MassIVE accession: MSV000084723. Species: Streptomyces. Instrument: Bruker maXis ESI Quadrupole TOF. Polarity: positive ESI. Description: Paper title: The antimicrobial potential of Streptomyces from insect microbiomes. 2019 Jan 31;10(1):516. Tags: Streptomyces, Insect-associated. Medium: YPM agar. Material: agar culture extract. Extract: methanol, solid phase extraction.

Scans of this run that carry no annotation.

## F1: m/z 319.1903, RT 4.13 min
strong (>30%): 182.1121 183.0882 191.1232 195.1143 212.1357 221.1420 237.1354 254.1600 299.1819
medium (5-30%): 156.1151 163.1246 169.1228 194.1289 196.1199 198.1245 198.1596 200.1145 201.0991 208.1461 211.1560 223.1557 239.1513 240.1434 240.1827 241.1850 255.1641 268.1753 281.1701 282.1549 283.1568

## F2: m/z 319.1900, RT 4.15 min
strong (>30%): 182.1115 183.0888 191.1229 195.1148 221.1410 237.1355 254.1608 282.1566
medium (5-30%): 152.1087 153.1400 156.1160 163.1254 166.0878 169.1211 170.1171 178.1351 181.1369 183.1160 184.0923 194.1311 196.1173 198.1257 199.1387 200.1145 201.0993 208.1475 212.1366 224.1379 224.1611 228.1823 238.1371 240.1456 240.1820 255.1664 299.1814 300.1814

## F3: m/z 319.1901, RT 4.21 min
strong (>30%): 182.1111 183.0891 191.1234 195.1138 221.1413 237.1348 254.1606
medium (5-30%): 156.1140 161.1027 163.1247 166.0885 169.1220 178.1272 181.1327 194.1305 196.1175 198.1268 198.1612 200.1159 201.1000 203.1269 212.1358 223.1571 224.1395 228.1818 239.1530 240.1463 240.1821 255.1691 268.1770 282.1556 283.1603 299.1835

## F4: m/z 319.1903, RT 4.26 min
strong (>30%): 182.1123 183.0891 191.1230 195.1139 221.1421 237.1348 254.1604
medium (5-30%): 159.1271 161.1007 163.1247 166.0879 167.1198 169.1220 178.1350 181.1354 184.1195 194.1290 196.1171 198.1244 199.1383 200.1151 201.1003 203.1239 208.1478 212.1366 223.1567 238.1368 239.1501 240.1457 240.1819 250.1691 255.1674 268.1757 281.1719 282.1556 299.1817

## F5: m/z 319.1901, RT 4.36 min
strong (>30%): 182.1125 183.0888 191.1236 195.1141 212.1361 221.1417 237.1355 259.1446 276.1681 282.1545
medium (5-30%): 200.1154 240.1456 254.1617

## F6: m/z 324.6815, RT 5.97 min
strong (>30%): 185.1086 195.1134
medium (5-30%): 153.0681 183.0922 186.1127 194.1296 196.1165 237.1349

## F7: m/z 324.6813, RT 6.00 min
strong (>30%): 185.1089 237.1353
medium (5-30%): 183.0909 186.1118 194.1298 195.1135 212.1397 238.1374 242.1445 257.1608 299.1813 301.1989
weak (<5%): 282.1552

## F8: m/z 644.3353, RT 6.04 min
strong (>30%): 431.2386
medium (5-30%): 237.1350 238.1382 364.1628 396.2011 405.2597 406.2641 413.2288 414.2192 432.2417 612.3135 613.3111
weak (<5%): 183.0915 194.1314 431.2982 433.2454 445.2519 463.2624 483.2773

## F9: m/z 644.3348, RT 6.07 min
strong (>30%): 431.2383
medium (5-30%): 211.1565 237.1341 297.1364 388.2355 389.2170 396.2028 405.2592 406.2627 413.2267 414.2145 432.2413 433.2444 612.3145 613.3166
weak (<5%): 347.1333 368.2054 445.2549

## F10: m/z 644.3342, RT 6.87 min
strong (>30%): 431.2396
medium (5-30%): 237.1350 347.1340 364.1583 372.1923 405.2598 406.2629 413.2291 432.2414 445.2533 612.3113 613.3131

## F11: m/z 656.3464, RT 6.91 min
strong (>30%): 431.2391 596.3176
medium (5-30%): 237.1341 396.1998 397.2015 405.2584 406.2626 413.2285 414.2274 430.2552 432.2436 595.3348 597.3168

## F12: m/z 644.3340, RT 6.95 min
strong (>30%): 431.2386
medium (5-30%): 150.0929 237.1338 396.2015 405.2597 406.2636 413.2268 414.2216 432.2419 433.2444 612.3128 613.3146
weak (<5%): 195.1149 297.1330 347.1345 368.2098 445.2563

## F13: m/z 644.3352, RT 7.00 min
strong (>30%): 431.2387
medium (5-30%): 150.0936 195.1157 237.1347 405.2611 413.2279 432.2410 463.2636 612.3121 613.3143
weak (<5%): 164.1096 183.0875 297.1327 364.1586 396.2025 414.2197 433.2461 445.2529

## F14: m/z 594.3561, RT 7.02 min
strong (>30%): 397.2540
medium (5-30%): 237.1346 238.1369 265.1302 288.1351 354.2466 362.2171 371.2759 379.2431 398.2568 431.2375 562.3326 563.3315
weak (<5%): 211.1591 263.1521 380.2300

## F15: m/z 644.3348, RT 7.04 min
strong (>30%): 431.2376
medium (5-30%): 237.1348 396.1998 405.2584 413.2281 432.2393 433.2451 463.2644 612.3116
weak (<5%): 437.2869 445.2544

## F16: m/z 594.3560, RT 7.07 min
strong (>30%): 397.2550 398.2592
medium (5-30%): 183.0874 195.1137 211.1581 212.1411 237.1345 238.1386 263.1504 331.1431 354.2536 362.2165 371.2750 372.2779 379.2429 380.2343 399.2585 429.2225 430.2266 562.3330
weak (<5%): 194.1322 334.2247

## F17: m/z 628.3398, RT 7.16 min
strong (>30%): 431.2378 432.2421
medium (5-30%): 150.0919 183.0894 237.1360 348.1641 396.2011 405.2591 406.2637 413.2293 414.2169 433.2453 596.3181 597.3184
weak (<5%): 169.1337 195.1134 238.1383 265.1281 331.1399 368.2077 371.2091 397.1956

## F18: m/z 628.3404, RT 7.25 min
strong (>30%): 431.2391
medium (5-30%): 237.1350 396.2019 405.2597 413.2286 432.2418 596.3168
weak (<5%): 150.0940 348.1660 368.2074 388.2334 406.2626 414.2147 433.2445 597.3193

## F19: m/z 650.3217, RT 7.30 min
strong (>30%): 453.2197 600.2900
medium (5-30%): 162.0662 427.2411 428.2438 435.2105 454.2235 601.2894
weak (<5%): 179.0906 431.2403 455.2261

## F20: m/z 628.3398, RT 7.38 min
strong (>30%): 431.2380
medium (5-30%): 195.1143 237.1346 238.1376 348.1647 388.2312 396.2013 405.2595 413.2281 414.2128 432.2413 596.3164 597.3188
weak (<5%): 150.0948 183.0884 331.1390 368.2053 371.2061 406.2624

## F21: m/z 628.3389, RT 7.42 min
strong (>30%): 431.2386 432.2401
medium (5-30%): 237.1341 265.1307 348.1670 368.2063 371.2054 388.2290 396.2006 405.2580 413.2287 414.2109 463.2669 596.3145 597.3217

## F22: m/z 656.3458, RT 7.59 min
strong (>30%): 431.2385 596.3171
medium (5-30%): 237.1343 396.2010 405.2587 406.2620 413.2260 414.2142 430.2555 432.2416 433.2432 595.3340 597.3187
weak (<5%): 578.3011

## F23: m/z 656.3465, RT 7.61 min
strong (>30%): 431.2384 596.3168
medium (5-30%): 183.0887 237.1346 396.2013 405.2582 430.2547 432.2404 433.2427 597.3226
weak (<5%): 150.0952 331.1379 388.2340 389.2234 406.2617 413.2278 414.2127 578.3074 595.3314

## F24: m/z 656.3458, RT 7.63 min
strong (>30%): 431.2390 596.3190
medium (5-30%): 237.1346 405.2583 406.2632 413.2282 430.2539 432.2425 433.2448 595.3322 597.3218
weak (<5%): 195.1126 200.1146 388.2332 396.2007 414.2131 431.3790 431.4061

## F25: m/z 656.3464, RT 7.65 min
strong (>30%): 431.2391
medium (5-30%): 237.1351 405.2592 413.2300 430.2553 432.2420 596.3170 597.3182
weak (<5%): 396.1996 404.2760 406.2613 414.2170 433.2456 595.3301 598.3205

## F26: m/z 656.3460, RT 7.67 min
strong (>30%): 431.2386 596.3170
medium (5-30%): 237.1355 331.1408 348.1641 405.2586 406.2626 413.2285 414.2129 430.2531 432.2397 433.2402 595.3326 597.3174
weak (<5%): 388.2331 404.2748

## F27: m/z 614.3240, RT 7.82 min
strong (>30%): 237.1346 431.2390 446.2490
medium (5-30%): 147.0938 183.0882 195.1136 211.1563 238.1188 238.1377 254.1600 325.1959 348.1656 405.2606 412.2226 420.2691 421.2741 429.2231 430.2248 432.2417 447.2524 448.2561 596.3175 611.3271
weak (<5%): 175.0875 194.1297 255.1626 264.1707 282.1566 331.1378 396.2008 403.2434 413.2264 414.2159 422.2762 597.3201 612.3339

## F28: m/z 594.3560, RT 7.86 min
strong (>30%): 397.2546
medium (5-30%): 183.0891 211.1575 237.1358 254.1610 337.2215 348.1627 354.2477 362.2181 363.1974 371.2747 372.2782 379.2427 380.2301 398.2576 399.2623 431.2389 433.2538 434.2557 562.3325 563.3359
weak (<5%): 263.1504 381.2313 432.2404

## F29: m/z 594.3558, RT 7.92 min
strong (>30%): 397.2545
medium (5-30%): 183.0885 237.1339 331.1389 348.1629 354.2489 362.2172 371.2755 379.2423 380.2287 398.2587 431.2404 433.2565 562.3326 563.3362
weak (<5%): 195.1142 211.1562 238.1385 363.2027 372.2763 399.2632 405.2655 407.2747 411.2711 413.2267 432.2409 434.2548 544.3200

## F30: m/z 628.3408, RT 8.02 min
strong (>30%): 431.2387
medium (5-30%): 237.1348 396.2022 405.2595 413.2278 432.2413 596.3168
weak (<5%): 406.2623 414.2140 597.3193

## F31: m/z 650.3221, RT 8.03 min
strong (>30%): 427.2396 453.2206 600.2885
medium (5-30%): 162.0657 297.1211 410.2130 428.2467 435.2103 454.2232 601.2906
weak (<5%): 179.0910 411.1982 431.2390 455.2256 602.2915

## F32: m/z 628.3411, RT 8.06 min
strong (>30%): 431.2391
medium (5-30%): 237.1350 396.2020 405.2595 413.2283 432.2418 596.3171
weak (<5%): 406.2621 414.2148 597.3195

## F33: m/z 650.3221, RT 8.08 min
strong (>30%): 427.2403 453.2202 454.2226 600.2885
medium (5-30%): 297.1187 410.2144 428.2442 435.2105 601.2916
weak (<5%): 162.0671 179.0932 411.1984 431.2408 436.2003 455.2278 602.2921

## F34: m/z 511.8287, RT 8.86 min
strong (>30%): 195.1139 308.1963 421.2811 510.3252
medium (5-30%): 167.1208 171.1149 185.1316 199.1818 203.1396 227.1756 228.1789 242.1859 243.1886 272.1615 280.2002 284.1966 296.1603 309.1988 316.2240 393.2845 396.7668 409.2448 412.2913 413.2925 414.2711 422.2827 451.3010 477.3179 478.3174 485.3396 495.3265
weak (<5%): 168.1242 282.2014 313.2232 452.3035 496.3305

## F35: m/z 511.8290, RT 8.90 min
strong (>30%): 195.1136 242.1859 308.1963 421.2798
medium (5-30%): 167.1196 168.1174 171.1148 185.1291 196.1160 199.1813 203.1406 227.1753 230.1511 280.2029 296.1602 298.2113 301.2234 309.1984 313.2206 316.2216 343.2350 393.2854 394.2879 397.2702 409.2462 412.2908 413.2935 414.2682 422.2812 451.3005 477.3159 478.3175 495.3269 496.3318 510.3281
weak (<5%): 284.1969

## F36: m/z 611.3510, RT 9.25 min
strong (>30%): 299.1616 317.1717
medium (5-30%): 300.1649 318.1743
weak (<5%): 261.1088 301.1669

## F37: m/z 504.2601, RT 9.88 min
strong (>30%): 504.2617
medium (5-30%): 486.2518 487.2514
weak (<5%): 430.2858

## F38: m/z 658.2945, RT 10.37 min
strong (>30%): 601.7568 602.2573 658.2986
medium (5-30%): 545.2146 545.7154 579.7656 602.7593 636.3014 636.8039
weak (<5%): 599.2501

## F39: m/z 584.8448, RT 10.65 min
strong (>30%): 568.8334 584.8469
medium (5-30%): 301.1397 565.8265 569.3356 569.8351
weak (<5%): 566.3306

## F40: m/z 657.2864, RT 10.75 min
strong (>30%): 600.7482 601.2495 657.2897
medium (5-30%): 544.2055 544.7080 601.7519 602.2511
weak (<5%): 348.1167 405.1714 518.2526 545.2104 565.2299 597.7395 598.2411 654.7841 655.2867
